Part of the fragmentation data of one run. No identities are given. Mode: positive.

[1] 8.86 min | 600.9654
599.4576[20.5] 598.9597[69.4] 598.4560[82.7] 597.9551[80.6] 519.3264[13.0] 504.3554[14.0] 485.3553[15.8] 473.3665[13.3] 411.3535[13.0] 367.2741[15.8] 359.2542[13.0] 356.7766[15.8] 347.2793[14.0] 330.2401[15.8] 327.7623[14.0] 301.2165[24.1] 299.2408[16.2] 298.7387[40.6] 291.2224[14.7] 290.2368[13.3] 289.2419[28.4] 272.1975[39.9] 270.2193[18.7] 269.7192[60.4] 243.1756[24.5] 241.1984[23.0] 233.1743[32.0] 231.1926[41.7] 214.1531[33.8] 213.1108[16.9] 185.1331[15.1] 174.1561[23.7] 173.1527[100.0] 141.1142[12.6] 117.0901[30.9] 115.1114[63.7]

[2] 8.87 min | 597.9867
595.4340[6.7] 407.2989[5.0] 405.3226[7.2] 395.3131[7.3] 385.8014[6.6] 365.2905[5.5] 356.7821[14.1] 347.2814[17.0] 328.7630[5.6] 328.2640[6.7] 327.7628[17.8] 309.2284[6.6] 301.2189[7.4] 299.7331[6.3] 299.2407[11.4] 298.7399[30.9] 291.2142[6.2] 289.2397[12.4] 272.1964[17.7] 270.2211[13.0] 269.7186[24.2] 243.1761[15.3] 241.2020[10.3] 234.1758[5.1] 233.1747[24.7] 232.1999[11.4] 231.1954[34.4] 214.1536[12.0] 175.1326[21.4] 174.1575[22.4] 173.1537[100.0] 141.1144[37.7] 117.0906[24.6] 115.1118[51.3] 112.0851[7.5] 101.0964[6.5]

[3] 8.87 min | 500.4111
498.3941[1.2] 498.3261[1.3] 497.4174[1.7] 497.3740[1.3] 467.0078[1.9] 457.3432[1.8] 456.3308[4.2] 455.3269[26.6] 441.1839[1.8] 400.0583[2.1] 390.1943[1.9] 387.3601[1.8] 386.3549[1.5] 385.3432[3.0] 367.3286[1.6] 365.1362[2.0] 335.2650[1.9] 333.1773[5.4] 321.1859[1.9] 317.1777[3.7] 316.1773[7.5] 315.1719[25.7] 271.2680[1.8] 248.9435[2.1] 243.0904[1.9] 226.9610[2.5] 194.0356[1.9] 193.0249[7.7] 178.0957[1.9] 176.0184[7.7] 175.0157[100.0] 157.0077[2.4] 145.1180[1.8] 142.1681[2.1] 141.1672[2.2] 123.1160[1.8]

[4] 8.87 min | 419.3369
417.2347[5.3] 417.1917[5.8] 363.9308[5.3] 347.2005[4.8] 319.2789[4.8] 295.1794[3.1] 293.1742[8.2] 275.1584[3.1] 269.8781[6.2] 248.9059[6.2] 167.0338[28.8] 150.0254[4.8] 149.0237[100.0] 128.1497[7.9] 127.1483[26.4] 122.0321[6.5] 121.0270[10.3] 93.0340[5.3]

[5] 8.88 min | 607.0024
601.4322[9.0] 600.9365[13.3] 600.4335[24.0] 599.4587[6.6] 598.9600[25.4] 598.4554[55.1] 597.9551[100.0] 405.3228[7.8] 357.2861[4.4] 356.7810[5.3] 347.2810[5.7] 330.2377[4.8] 327.7608[7.1] 301.2187[9.7] 299.2422[9.6] 298.7417[15.0] 289.2352[6.7] 272.1968[7.0] 269.7192[13.2] 243.1767[5.2] 233.1737[14.4] 231.1949[18.8] 175.1329[6.7] 174.1582[5.6] 173.1539[50.0] 117.0908[27.2] 115.1116[26.7]

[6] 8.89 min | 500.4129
497.3809[1.5] 497.3174[1.7] 483.3767[2.1] 458.3394[1.3] 457.3655[1.8] 457.3284[1.4] 456.3303[9.6] 455.3267[22.9] 445.3238[2.3] 441.2913[1.8] 415.2798[1.8] 385.3464[3.3] 383.2314[1.8] 367.3434[3.5] 333.1897[2.2] 317.1771[3.1] 316.1786[4.8] 315.1732[39.3] 257.2256[1.8] 249.1444[2.3] 244.1238[2.1] 243.1293[1.6] 199.0947[1.8] 193.0289[4.4] 187.0627[1.7] 186.0820[1.9] 177.0188[3.1] 176.0197[9.4] 175.0159[100.0] 157.0045[3.8] 149.0458[1.8] 141.1649[2.0] 131.1060[1.8] 125.0983[1.8]

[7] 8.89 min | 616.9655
614.4699[100.0] 613.9308[48.5] 613.4232[54.4] 611.9631[41.2] 609.4117[57.3] 597.9550[51.5] 581.4198[45.6] 521.4084[33.8] 498.3749[33.8] 379.9342[30.9] 379.2215[35.3] 356.7716[30.9] 338.8531[33.8] 338.1508[39.7] 335.2183[32.3] 309.2872[45.6] 309.2073[54.4] 283.3049[39.7] 281.1830[39.7] 255.2029[30.9] 251.1632[35.3] 251.1159[32.3] 249.0471[47.1] 177.1154[32.3] 173.1528[57.3] 107.9681[30.9]

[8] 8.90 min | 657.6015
625.5148[8.5] 622.5422[13.6] 621.5524[18.3] 604.5309[20.8] 603.5366[53.2] 589.2553[9.8] 535.4342[8.9] 476.3779[8.5] 441.2982[8.9] 438.8361[8.9] 410.9721[9.4] 357.3031[8.9] 355.2172[8.9] 341.2978[12.8] 340.2923[23.0] 339.2880[100.0] 314.3073[9.4] 300.7388[9.4] 295.7021[9.8] 267.1872[11.1] 263.2307[8.5] 241.2496[8.5] 237.1355[11.9] 229.1489[8.5] 225.1517[8.5] 178.0852[9.8] 173.1609[10.6] 169.1192[8.1] 167.0700[9.4] 149.9842[8.5] 149.1332[8.5] 139.0704[8.1] 133.0802[8.1] 121.0991[8.5] 109.1011[8.1] 97.1007[8.9]

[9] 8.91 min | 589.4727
587.7627[8.0] 587.4248[10.4] 587.3199[14.8] 586.9136[14.5] 586.4410[13.1] 586.1272[8.6] 474.8570[8.0] 465.3450[11.0] 409.1884[8.3] 408.3039[8.9] 407.3028[16.9] 350.2643[10.4] 349.2575[14.2] 292.2192[13.4] 291.2181[40.9] 289.2403[16.6] 249.1586[10.1] 235.1862[8.0] 233.1754[34.4] 232.2012[8.9] 231.1938[47.5] 204.1539[12.8] 203.1646[8.0] 199.1648[9.2] 176.1388[10.1] 175.1327[42.7] 174.1562[16.3] 173.1537[100.0] 171.1393[10.7] 159.1366[11.9] 117.0918[36.8] 115.1113[55.8] 115.0769[11.6]

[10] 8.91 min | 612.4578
610.9531[6.6] 610.4501[23.3] 609.9494[53.5] 609.4479[100.0] 608.9460[54.9] 601.9467[1.9] 601.4366[7.8] 600.9351[6.5] 600.4330[7.1] 485.3517[2.0] 447.3022[1.6] 429.2837[2.4] 388.2747[1.5] 371.2375[2.3] 369.2609[3.5] 330.2372[2.1] 301.2189[4.7] 272.6975[2.1] 272.1988[3.0] 243.1757[7.5] 231.1946[2.9] 214.1562[6.9] 185.1335[3.5] 174.1565[2.4] 173.1535[9.4] 117.0912[1.7] 115.1116[5.6]

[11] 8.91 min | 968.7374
966.7750[4.4] 965.7010[4.8] 965.6152[3.5] 951.6738[2.9] 674.3774[3.9] 671.4944[5.4] 650.3297[3.9] 537.8705[4.2] 451.2759[3.9] 446.9446[3.9] 425.2981[4.2] 309.2788[6.4] 284.2057[5.8] 256.2319[6.2] 255.2329[5.4] 230.2004[3.9] 229.2029[4.6] 228.2042[13.7] 227.2002[100.0] 199.1693[4.8] 171.1549[3.9] 167.0751[4.4]

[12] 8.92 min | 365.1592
363.2404[62.1] 301.8188[79.3] 265.3314[72.4] 262.1317[72.4] 243.1016[100.0] 210.1913[69.0] 200.8574[65.5] 179.0654[65.5] 163.0767[82.8] 158.9653[75.9] 111.1205[69.0]

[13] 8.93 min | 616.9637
614.4955[69.6] 613.9709[48.2] 613.6328[41.1] 613.4386[100.0] 608.9231[42.8] 608.4203[39.3] 580.4323[67.9] 567.3823[53.6] 536.5156[37.5] 496.3262[44.6] 484.3561[39.3] 463.2645[39.3] 446.8436[44.6] 417.1910[42.8] 411.3419[73.2] 383.3169[37.5] 338.2238[39.3] 337.1122[39.3] 301.0525[39.3] 292.2998[35.7] 287.0920[39.3] 282.2817[39.3] 233.1204[39.3] 185.0338[41.1] 171.1366[37.5] 115.1189[42.8] 95.0875[39.3]

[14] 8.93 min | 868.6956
867.1182[34.7] 865.9805[26.7] 865.6161[37.3] 810.2272[28.0] 804.2114[25.3] 621.4091[29.3] 619.4134[32.0] 611.4171[29.3] 577.3470[29.3] 573.3126[26.7] 480.3956[28.0] 455.3351[45.3] 449.3616[41.3] 441.3008[29.3] 431.3299[26.7] 429.2843[29.3] 413.2699[44.0] 378.2695[26.7] 374.2241[28.0] 357.2823[29.3] 307.2589[28.0] 291.2607[26.7] 251.1725[25.3] 235.1892[29.3] 233.1144[26.7] 231.1959[54.6] 207.1671[26.7] 175.1312[62.7] 174.1512[36.0] 173.1540[100.0] 166.0948[30.7] 159.1358[28.0] 117.0903[68.0] 115.0763[26.7]

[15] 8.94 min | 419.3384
417.2427[10.5] 416.2834[5.3] 337.1096[4.4] 310.9640[5.6] 306.0924[5.6] 293.1819[4.4] 281.2535[5.0] 275.1632[8.8] 168.0376[6.1] 167.0277[6.7] 165.9308[5.8] 151.0231[5.6] 150.0242[5.6] 149.0232[100.0] 141.1647[5.6] 133.0870[14.6] 128.1474[5.8] 127.1487[21.6] 122.0330[5.8] 121.0264[11.4]

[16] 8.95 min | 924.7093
923.0144[27.1] 922.0115[100.0] 921.6818[1.6] 921.4285[1.9] 807.9963[1.6] 790.9995[3.5] 789.9939[7.0] 677.9794[7.0] 655.9741[2.1] 635.9711[1.7] 565.9642[5.1] 563.9634[1.9] 545.9528[2.3] 543.9737[1.6] 454.9376[3.1] 453.9510[2.3] 451.9526[1.9] 433.9423[1.7] 432.9470[1.9] 431.9466[2.4] 348.9679[1.5] 342.9196[1.7] 341.9339[3.8] 339.9347[1.8] 330.9685[2.1] 321.9302[5.0] 319.9388[2.1] 256.9674[3.0] 255.2306[2.0] 250.9133[2.2] 247.9338[1.6] 229.9228[2.3] 228.2054[4.6] 227.2015[20.8] 173.1537[1.6] 95.0099[1.6]

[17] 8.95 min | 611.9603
610.4493[15.1] 610.3344[2.4] 609.9513[48.8] 609.4482[100.0] 609.2915[2.5] 608.9458[80.2] 608.4840[4.0] 608.4398[3.3] 601.9420[3.9] 601.4354[8.3] 600.9327[8.6] 600.4346[8.9] 530.4129[3.2] 529.4135[5.2] 429.2803[2.6] 369.2597[3.2] 330.2339[2.7] 301.2189[2.3] 272.1976[2.2] 243.1734[6.7] 231.1946[4.8] 214.1592[2.5] 174.1553[2.2] 173.1530[7.8] 117.0923[2.2] 115.1112[5.5]

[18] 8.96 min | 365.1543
281.0137[57.6] 243.0980[100.0] 158.9602[66.7] 130.9989[63.7]

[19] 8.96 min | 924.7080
923.0134[25.4] 922.0103[100.0] 791.0020[3.9] 789.9883[18.1] 678.9750[2.8] 677.9780[14.0] 675.9769[2.5] 658.9769[2.3] 657.9695[1.9] 655.9742[2.2] 566.9610[2.0] 565.9628[8.9] 563.9758[2.6] 545.9533[3.0] 543.9607[2.6] 454.9331[2.2] 453.9437[5.6] 451.9522[3.6] 433.9387[5.7] 431.9452[1.9] 341.9352[3.0] 328.9623[1.6] 321.9286[6.8] 320.9147[1.8] 319.9330[2.5] 299.9278[2.4] 255.2314[3.2] 250.9085[1.9] 247.9339[4.3] 245.9343[2.1] 236.9604[1.6] 229.9206[4.9] 227.2014[12.5] 212.9139[1.9] 199.1658[1.6] 173.1477[2.0]

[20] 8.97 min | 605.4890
603.4601[9.0] 600.9319[12.6] 600.4361[21.7] 598.9589[30.0] 598.4536[56.7] 597.9541[100.0] 529.4069[12.6] 525.4650[12.1] 524.4501[20.7] 496.4107[8.3] 411.3748[8.1] 405.3199[9.8] 356.7883[13.3] 330.2408[8.8] 298.7402[9.3] 272.1888[8.3] 269.7177[10.2] 243.1768[8.3] 233.1745[17.4] 231.1958[22.1] 227.1947[8.6] 214.1544[9.0] 199.1703[8.8] 185.1525[11.2] 175.1311[13.8] 173.1540[53.8] 117.0912[33.1] 115.1109[54.8] 115.0749[8.6]

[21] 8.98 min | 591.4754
589.8805[43.6] 589.4457[65.4] 589.4130[47.3] 588.7416[58.2] 588.0915[45.4] 586.3630[60.0] 583.9391[43.6] 582.9233[76.4] 580.3989[49.1] 575.2662[47.3] 571.4102[43.6] 568.9318[49.1] 421.9712[43.6] 405.3197[41.8] 371.2426[43.6] 356.7903[45.4] 349.2633[47.3] 304.2276[41.8] 298.7389[43.6] 295.1903[50.9] 291.2161[69.1] 272.1938[45.4] 262.1930[50.9] 233.1706[74.6] 231.1939[60.0] 175.1305[70.9] 173.1526[92.7] 141.1135[80.0] 117.0927[100.0] 116.1151[60.0]

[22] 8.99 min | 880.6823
878.6992[12.6] 878.5755[7.9] 873.6238[6.0] 865.7994[6.6] 856.6276[7.0] 783.5471[6.3] 718.4648[7.0] 531.3704[6.6] 473.8469[7.0] 441.2925[6.6] 423.3282[7.0] 421.3506[7.0] 421.3180[7.3] 415.2675[6.3] 399.9073[6.6] 393.2755[6.3] 369.2181[6.3] 366.2634[7.0] 366.1338[6.6] 365.1278[6.3] 362.9037[8.3] 348.0160[7.0] 326.3121[6.6] 311.2973[7.0] 256.2346[6.6] 255.2300[10.9] 246.1907[6.3] 228.2027[25.2] 227.2014[100.0] 212.0517[6.6] 200.1677[7.3] 200.1368[8.6] 199.1718[6.0] 187.1113[7.3] 155.0740[7.3] 140.1062[7.0]

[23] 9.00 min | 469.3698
467.3665[21.2] 456.3351[4.9] 455.3237[7.3] 453.3795[6.9] 451.3587[7.6] 423.3651[7.3] 421.3358[6.2] 329.1953[13.5] 315.1725[13.5] 283.1778[6.9] 235.2046[7.6] 209.0027[6.9] 196.1378[6.9] 195.1332[18.4] 177.1216[7.3] 176.0176[12.8] 175.0163[100.0] 173.9887[6.6] 166.0872[8.0] 155.1459[6.6] 144.0948[6.6] 101.0605[7.3]

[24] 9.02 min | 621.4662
619.4251[66.7] 607.4963[72.8] 601.5627[66.7] 557.4247[69.7] 477.8673[57.6] 457.8035[57.6] 433.3350[63.6] 400.2652[60.6] 385.3359[57.6] 365.1836[63.6] 349.2968[57.6] 343.2075[57.6] 341.1186[78.8] 322.2308[63.6] 309.2207[60.6] 302.2093[78.8] 298.7423[72.8] 296.1912[57.6] 291.1624[63.6] 280.2046[66.7] 272.7042[60.6] 269.7247[75.8] 265.9698[63.6] 249.9138[60.6] 233.1750[90.9] 215.1258[57.6] 185.1367[69.7] 184.8933[100.0] 183.1752[57.6] 175.1456[69.7] 173.1611[69.7] 139.0375[63.6] 132.9862[57.6] 126.0876[72.8] 116.1173[60.6] 115.1083[60.6]

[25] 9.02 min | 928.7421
927.1998[8.1] 927.1358[9.1] 926.6658[15.2] 926.6241[14.0] 926.2280[7.2] 926.1799[10.4] 925.6787[10.2] 918.6243[7.2] 887.5560[5.0] 837.6248[5.0] 771.4675[5.4] 729.3880[5.7] 714.5002[6.1] 620.7503[5.2] 601.6017[5.9] 569.3021[5.7] 539.4163[5.2] 525.2880[4.8] 387.2467[4.8] 365.1408[5.2] 311.2985[6.1] 309.2766[5.2] 299.2477[5.7] 283.2623[19.0] 256.2294[6.6] 255.2364[15.8] 233.1792[6.8] 233.0750[5.2] 229.2067[5.0] 228.2078[8.1] 227.2008[100.0] 206.1411[5.7] 199.1704[12.9] 181.1573[6.8] 173.1818[4.8] 173.1528[5.7]

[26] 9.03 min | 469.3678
451.4913[5.6] 425.3532[4.4] 329.1946[5.0] 315.1679[10.9] 269.7965[5.9] 251.0560[6.5] 226.0057[6.2] 193.0275[4.7] 176.0164[14.1] 175.0150[100.0] 157.0062[6.2]

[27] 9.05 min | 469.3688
467.7902[6.9] 467.3740[6.6] 453.3943[6.6] 427.2108[7.3] 425.3554[6.6] 404.2533[4.9] 315.1726[24.0] 269.8647[5.9] 193.0289[12.8] 179.1213[10.1] 176.0181[10.1] 175.0163[100.0] 141.1625[7.3] 133.0940[8.7] 129.9861[9.7] 118.0858[7.3] 109.0990[6.6]

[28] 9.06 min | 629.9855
628.4773[35.4] 627.9758[46.6] 627.4775[85.8] 626.9761[100.0] 601.4335[10.1] 503.3494[8.2] 463.3570[8.7] 444.3508[9.8] 405.3234[11.2] 385.8083[8.2] 371.2388[9.8] 366.2921[12.8] 356.7804[10.9] 327.7590[10.9] 309.2304[9.5] 301.7239[10.4] 301.2181[17.2] 299.2423[9.5] 298.7411[25.3] 291.2186[10.1] 289.2399[29.2] 283.2602[10.4] 275.2204[8.4] 272.1990[10.6] 271.2236[8.2] 269.7169[34.6] 251.1848[11.2] 243.1786[19.9] 233.1741[25.3] 231.1959[36.8] 214.1549[10.9] 175.1321[18.5] 174.1546[14.2] 173.1536[80.7] 117.0898[20.4] 115.1118[37.6]

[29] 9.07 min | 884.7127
883.1100[18.2] 882.6094[9.6] 876.5674[6.3] 875.0706[7.2] 874.0982[7.7] 728.4486[6.6] 536.2717[6.6] 464.7807[6.1] 417.2917[6.3] 357.2787[5.8] 336.1830[6.3] 329.1952[5.8] 284.2661[6.1] 283.2587[13.5] 277.2008[6.3] 271.2283[5.8] 256.2616[6.1] 256.2297[11.0] 255.2303[21.5] 249.0628[6.3] 243.1803[5.8] 229.2090[5.8] 228.2026[14.3] 227.2013[100.0] 227.1273[6.3] 210.0357[6.1] 199.1685[11.3] 197.1174[6.1] 193.1200[6.3] 175.0892[6.3] 155.1434[5.8] 133.0963[8.3] 125.0938[5.8] 111.0798[5.8] 107.0878[6.1] 95.0817[6.3]

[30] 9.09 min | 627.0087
625.4579[5.7] 625.1335[6.3] 464.3648[5.6] 414.8284[5.5] 385.8015[6.0] 356.7843[16.3] 347.2788[11.2] 330.2417[8.2] 328.2621[17.2] 327.7635[28.5] 309.2305[13.3] 301.2181[13.2] 299.7416[7.9] 299.2427[21.9] 298.7397[26.4] 291.2178[7.8] 289.2373[17.6] 272.1969[13.8] 270.2199[10.4] 269.7189[53.7] 250.1991[5.4] 243.1755[13.9] 241.1996[12.4] 233.1749[31.3] 232.1969[14.0] 231.1948[64.8] 214.1554[11.8] 185.1366[6.2] 175.1319[16.6] 174.1570[19.4] 173.1534[100.0] 117.0913[33.1] 115.1114[39.8] 115.0742[5.7]

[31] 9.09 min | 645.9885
644.4608[100.0] 643.9849[42.6] 643.4749[46.3] 643.3417[44.5] 642.4557[66.7] 641.9568[72.2] 641.4872[50.0] 637.9326[79.6] 634.9929[40.8] 618.4639[40.8] 618.4194[42.6] 610.5272[46.3] 599.1416[40.8] 501.3262[70.4] 483.2367[38.9] 480.3695[42.6] 447.3061[42.6] 411.3683[48.2] 377.1722[46.3] 337.1047[59.3] 280.1846[44.5] 277.8765[42.6] 251.1631[40.8] 233.1689[38.9] 173.1494[48.2] 157.1108[40.8] 154.0014[40.8] 137.1358[40.8] 115.1074[51.9]

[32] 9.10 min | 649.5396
647.5466[19.8] 647.4586[41.4] 646.9533[90.1] 646.4555[100.0] 645.9564[50.4] 641.9708[22.5] 641.4998[45.9] 640.9784[27.0] 640.9385[22.5] 637.9575[19.8] 627.5052[21.6] 590.4865[19.8] 528.8847[20.7] 386.3005[21.6] 338.1135[27.9] 337.1035[47.7] 309.2276[19.8] 306.2352[20.7] 281.2572[21.6] 281.1905[22.5] 280.1879[21.6] 271.1338[27.0] 259.1756[22.5] 257.0674[22.5] 242.0005[19.8] 238.1714[27.9] 231.1916[21.6] 198.2119[20.7] 173.1536[46.8] 157.0884[21.6] 125.1316[21.6] 117.0898[23.4] 115.1091[29.7]

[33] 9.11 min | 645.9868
644.4143[26.4] 644.1440[19.0] 643.4844[42.2] 643.1598[17.4] 642.9532[63.6] 642.4604[100.0] 641.9418[25.6] 641.0050[18.2] 638.9480[19.8] 638.1377[18.2] 637.4390[19.0] 611.4319[18.2] 548.9746[24.0] 431.2761[19.8] 430.9995[17.4] 386.2847[19.0] 347.2856[19.0] 342.2540[19.0] 285.8167[17.4] 281.2634[18.2] 169.1243[19.8] 129.0922[19.8] 115.1131[31.4]

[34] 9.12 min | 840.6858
839.0782[10.2] 838.5841[20.1] 832.5492[12.0] 832.0410[9.9] 831.5773[12.8] 830.5716[15.1] 830.1054[8.1] 830.0557[13.3] 785.5704[6.0] 727.6010[5.5] 640.9633[7.6] 625.4201[5.5] 575.4056[5.5] 505.3494[6.0] 499.3294[5.5] 464.3435[5.7] 307.1927[7.3] 283.2620[11.2] 280.2145[6.3] 264.2347[5.7] 256.2379[6.3] 255.2318[22.2] 244.1672[6.0] 233.1721[9.7] 228.2056[8.6] 227.2000[100.0] 227.1308[6.5] 223.1781[6.0] 214.0337[6.0] 199.1710[9.4] 175.1401[6.0] 171.1418[5.7] 118.0945[5.5] 117.0919[9.4] 101.0585[5.5]

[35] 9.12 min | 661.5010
659.9575[52.6] 658.4868[84.2] 575.4282[57.9] 569.9235[55.3] 549.3708[52.6] 469.3825[76.3] 433.8358[52.6] 429.8242[52.6] 423.8273[52.6] 367.3485[50.0] 363.2371[50.0] 337.1096[57.9] 329.2132[60.5] 315.9095[60.5] 314.9737[55.3] 314.1345[50.0] 311.2992[63.2] 309.2811[52.6] 295.2304[57.9] 293.2047[55.3] 291.2234[57.9] 283.2579[50.0] 262.1897[60.5] 255.2504[52.6] 247.2025[52.6] 239.1296[65.7] 233.1772[60.5] 233.1144[60.5] 232.1834[78.9] 228.2018[100.0] 190.1586[57.9] 173.1530[57.9] 173.1243[52.6] 158.1292[55.3] 125.1027[63.2] 109.1007[89.4]

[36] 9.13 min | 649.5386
647.4520[44.5] 646.9592[71.7] 646.4578[95.0] 645.9522[100.0] 643.0794[12.2] 642.7820[14.5] 641.9102[12.8] 640.9918[20.0] 638.4502[12.2] 637.9822[12.8] 625.3058[15.0] 500.3473[12.2] 481.3832[19.4] 395.2137[12.8] 347.2946[13.3] 338.1061[23.3] 337.1061[47.8] 322.2307[13.3] 317.1793[13.9] 270.2146[13.3] 251.1757[12.2] 248.1474[12.8] 231.1908[12.2] 209.0284[12.8] 173.1543[24.4] 163.1511[12.8] 115.1104[17.8]

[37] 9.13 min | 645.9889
644.4249[54.1] 644.0730[31.9] 643.7955[31.9] 643.4784[44.4] 643.4355[61.1] 642.4533[100.0] 641.9536[66.6] 641.4122[38.9] 641.0002[30.6] 637.4902[45.8] 637.4336[66.6] 617.9596[34.7] 598.3048[33.3] 573.4603[44.4] 365.1471[33.3] 351.2577[34.7] 327.2861[36.1] 326.2080[36.1] 309.1996[33.3] 291.8480[31.9] 283.2078[34.7] 231.1950[30.6] 224.2069[33.3] 175.1260[33.3] 173.1527[51.4] 141.1129[40.3] 138.0873[38.9] 115.1112[51.4]

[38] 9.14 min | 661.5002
659.4675[29.0] 658.5132[43.0] 657.4866[32.3] 612.3482[25.8] 505.7966[30.1] 468.3707[23.7] 459.8050[25.8] 405.2276[24.7] 393.3623[28.0] 385.2474[25.8] 384.2491[29.0] 340.7405[23.7] 297.2802[24.7] 279.2270[40.9] 272.1988[44.1] 270.2180[26.9] 269.7116[23.7] 265.2214[24.7] 256.2374[47.3] 255.2327[63.5] 233.1782[32.3] 228.2030[34.4] 227.1994[100.0] 221.1453[28.0] 214.1543[25.8] 206.1154[23.7] 201.0322[23.7] 192.1873[25.8] 185.1313[25.8] 183.1726[23.7] 173.1524[23.7] 160.9796[23.7] 157.0835[28.0] 125.0605[26.9] 115.1115[26.9] 110.1017[24.7]

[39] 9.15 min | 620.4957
618.9091[18.0] 617.9403[35.9] 617.4547[30.5] 614.7827[23.4] 605.4163[18.0] 599.4515[20.3] 561.4046[28.1] 543.3854[18.0] 539.7488[18.7] 523.3807[27.3] 465.3320[27.3] 458.6674[18.0] 356.7791[18.7] 349.2620[26.6] 298.7458[22.7] 291.2162[31.3] 261.7135[32.0] 255.2303[32.8] 233.1788[37.5] 231.1992[20.3] 209.0716[18.7] 203.1633[18.0] 199.1704[35.9] 175.1333[33.6] 173.1514[100.0] 155.1087[18.0] 118.0923[18.7] 117.0925[48.4] 115.1086[26.6] 115.0763[32.8] 80.9153[19.5]

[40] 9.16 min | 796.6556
795.0613[3.8] 794.5460[8.5] 792.5397[3.2] 789.1113[2.3] 789.0206[5.6] 787.5302[2.6] 786.0378[3.0] 779.6180[2.3] 776.5177[2.3] 768.4832[3.0] 634.4003[2.7] 537.3359[2.2] 486.3470[3.1] 416.3461[2.2] 374.2782[3.2] 365.1329[2.7] 328.2689[3.0] 299.7329[2.6] 299.2512[2.2] 289.1711[2.2] 283.2608[2.5] 256.2354[2.7] 255.2312[3.9] 243.1711[2.9] 229.2081[3.6] 229.1339[2.6] 228.2035[11.3] 227.2009[100.0] 226.1761[3.6] 200.1762[2.1] 199.1642[4.2] 184.9934[2.6] 149.0968[2.3] 115.1083[2.3] 109.1032[2.3] 77.0356[2.5]

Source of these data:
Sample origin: Homo sapiens
Acquired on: maXis
Material: skin swab
Project: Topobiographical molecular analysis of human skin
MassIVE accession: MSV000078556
